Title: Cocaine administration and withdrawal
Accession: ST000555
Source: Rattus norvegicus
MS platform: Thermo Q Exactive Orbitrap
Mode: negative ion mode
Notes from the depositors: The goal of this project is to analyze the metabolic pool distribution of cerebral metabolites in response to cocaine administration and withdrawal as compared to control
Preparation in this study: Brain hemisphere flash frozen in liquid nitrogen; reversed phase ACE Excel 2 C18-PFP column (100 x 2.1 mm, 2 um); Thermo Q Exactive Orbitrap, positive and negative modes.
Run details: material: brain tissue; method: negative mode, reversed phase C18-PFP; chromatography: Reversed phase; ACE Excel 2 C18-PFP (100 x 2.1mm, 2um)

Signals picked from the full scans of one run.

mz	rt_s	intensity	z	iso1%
111.1	36	1.4e4	-	-
791.0	36	1.0e4	1	52
601.0	36	7.8e3	-	-
973.7	36	6.5e3	-	-
280.1	36	4.7e4	-	-
378.0	36	3.7e4	-	-
567.8	36	3.5e4	-	-
715.7	36	3.4e4	-	-
378.9	36	3.4e4	-	-
616.6	36	3.4e4	-	-
799.6	36	2.9e4	1	66
940.8	36	2.6e4	-	-
312.2	36	2.5e4	-	-
758.8	36	2.5e4	-	-
593.0	36	2.3e4	-	-
842.9	36	2.3e4	-	-
255.0	36	1.7e4	-	-
918.6	36	1.4e4	-	-
942.8	36	1.2e4	-	-
190.1	36	1.0e4	-	-
818.8	36	9.9e3	-	-
354.0	36	6.0e3	-	-
193.1	37	4.3e4	-	-
420.9	37	4.0e4	-	-
744.8	37	3.5e4	-	-
241.1	37	3.4e4	-	-
666.9	37	3.0e4	-	-
160.1	37	2.9e4	-	-
656.4	37	2.8e4	-	-
515.4	37	2.8e4	-	-
591.9	37	2.7e4	-	-
301.1	37	1.9e4	-	-
980.9	37	1.6e4	-	-
624.1	37	1.4e4	-	-
961.0	37	1.3e4	-	-
228.1	37	1.2e4	-	-
928.8	37	1.1e4	-	-
877.7	37	9.4e3	-	-
853.9	37	8.4e3	-	-
772.0	37	6.5e3	-	-
658.9	37	4.2e4	-	-
483.8	37	3.8e4	-	-
154.0	37	3.1e4	-	-
516.1	37	2.5e4	-	-
369.1	37	2.2e4	-	-
646.9	37	1.4e4	-	-
233.1	37	1.4e4	-	-
653.7	37	8.2e3	-	-
606.1	38	5.1e4	-	-
309.2	38	4.3e4	-	-
302.1	38	2.8e4	-	-
266.1	38	2.5e4	-	-
230.1	38	2.1e4	-	-
249.0	38	1.6e4	-	-
361.0	38	4.9e4	-	-
201.0	38	3.6e4	-	-
768.4	38	3.3e4	1	50
229.0	38	3.0e4	-	-
272.1	38	2.9e4	-	-
377.0	38	2.9e4	-	-
292.0	38	2.8e4	-	-
271.1	38	2.7e4	-	-
815.2	38	2.7e4	-	-
485.8	38	2.6e4	-	-
371.0	38	2.6e4	-	-
508.0	38	2.4e4	-	-
597.9	38	2.4e4	-	-
273.0	38	2.3e4	-	-
868.4	38	2.3e4	-	-
559.9	38	2.2e4	-	-
835.8	38	2.1e4	-	-
587.1	38	2.1e4	-	-
498.7	38	2.0e4	-	-
496.0	38	1.9e4	-	-
628.1	38	1.9e4	-	-
655.0	38	1.9e4	-	-
542.9	38	1.9e4	-	-
975.7	38	1.8e4	-	-
453.9	38	1.8e4	-	-
703.8	38	1.7e4	-	-
563.2	38	1.7e4	-	-
648.8	38	1.6e4	-	-
295.1	38	1.6e4	-	-
551.1	38	1.6e4	-	-
788.0	38	1.4e4	-	-
807.0	38	1.4e4	-	-
566.0	38	1.3e4	-	-
536.0	38	1.3e4	-	-
224.0	39	4.7e4	-	-
604.8	39	4.0e4	-	-
451.0	39	3.6e4	-	-
320.0	39	3.5e4	-	-
419.8	39	3.5e4	-	-
482.8	39	3.4e4	-	-
971.9	39	3.3e4	-	-
635.8	39	3.1e4	-	-
329.9	39	3.0e4	-	-
991.9	39	3.0e4	-	-
930.7	39	3.0e4	-	-
612.9	39	3.0e4	-	-
827.9	39	2.9e4	-	-
801.7	39	2.9e4	-	-
759.7	39	2.9e4	1	71
480.8	39	2.9e4	-	-
914.5	39	2.9e4	-	-
598.9	39	2.8e4	-	-
339.1	39	2.8e4	-	-
433.0	39	2.7e4	-	-
526.8	39	2.7e4	1	45
651.9	39	2.7e4	-	-
701.9	39	2.6e4	-	-
872.2	39	2.6e4	-	-
323.8	39	2.6e4	-	-
883.5	39	2.6e4	-	-
295.9	39	2.5e4	-	-
504.9	39	2.5e4	-	-
473.3	39	2.5e4	-	-
790.5	39	2.5e4	-	-
900.6	39	2.5e4	-	-
754.8	39	2.5e4	-	-
993.8	39	2.5e4	-	-
863.5	39	2.4e4	1	64
834.7	39	2.4e4	-	-
902.7	39	2.4e4	-	-
656.9	39	2.4e4	-	-
489.9	39	2.4e4	-	-
713.1	39	2.4e4	-	-
639.7	39	2.4e4	-	-
880.3	39	2.3e4	-	-
792.5	39	2.3e4	-	-
679.9	39	2.3e4	-	-
803.6	39	2.3e4	-	-
938.5	39	2.3e4	-	-
719.8	39	2.2e4	-	-
907.1	39	2.2e4	-	-
774.7	39	2.2e4	-	-
541.8	39	2.2e4	-	-
752.0	39	2.2e4	-	-
893.2	39	2.1e4	-	-
445.9	39	2.1e4	-	-
455.9	39	2.1e4	-	-
413.8	39	2.1e4	-	-
869.1	39	2.1e4	-	-
776.1	39	2.1e4	-	-
310.1	39	2.1e4	-	-
548.8	39	2.0e4	-	-
651.0	39	2.0e4	-	-
710.9	39	2.0e4	-	-
912.9	39	2.0e4	-	-
712.1	39	2.0e4	-	-
573.7	39	2.0e4	-	-
226.0	39	1.9e4	-	-
448.9	39	1.9e4	-	-
996.7	39	1.9e4	-	-
492.0	39	1.9e4	-	-
724.8	39	1.9e4	-	-
676.0	39	1.9e4	-	-
798.8	39	1.9e4	-	-
662.9	39	1.8e4	-	-
728.7	39	1.8e4	-	-
968.1	39	1.8e4	-	-
450.0	39	1.8e4	-	-
995.7	39	1.8e4	-	-
919.9	39	1.7e4	-	-
741.8	39	1.7e4	-	-
764.0	39	1.7e4	-	-
986.7	39	1.7e4	-	-
621.8	39	1.7e4	-	-
630.9	39	1.7e4	-	-
407.9	39	1.7e4	-	-
942.1	39	1.7e4	-	-
788.9	39	1.6e4	-	-
414.9	39	1.6e4	-	-
944.9	39	1.5e4	-	-
486.9	39	1.5e4	-	-
545.8	39	1.4e4	-	-
459.8	39	1.3e4	-	-
207.0	39	1.3e4	-	-
276.2	39	5.0e4	-	-
400.1	39	4.5e4	-	-
744.0	39	4.4e4	-	-
416.0	39	4.1e4	-	-
445.0	39	3.8e4	-	-
688.9	39	3.8e4	-	-
183.1	39	3.7e4	-	-
283.0	39	3.4e4	-	-
859.8	39	3.1e4	-	-
923.5	39	3.1e4	-	-
458.0	39	3.1e4	-	-
885.3	39	3.1e4	-	-
466.8	39	3.0e4	1	49
661.0	39	3.0e4	-	-
764.8	39	2.8e4	-	-
582.8	39	2.8e4	-	-
816.3	39	2.8e4	-	-
839.7	39	2.7e4	1	54
439.7	39	2.6e4	-	-
962.3	39	2.5e4	-	-
842.0	39	2.4e4	-	-
602.8	39	2.4e4	-	-
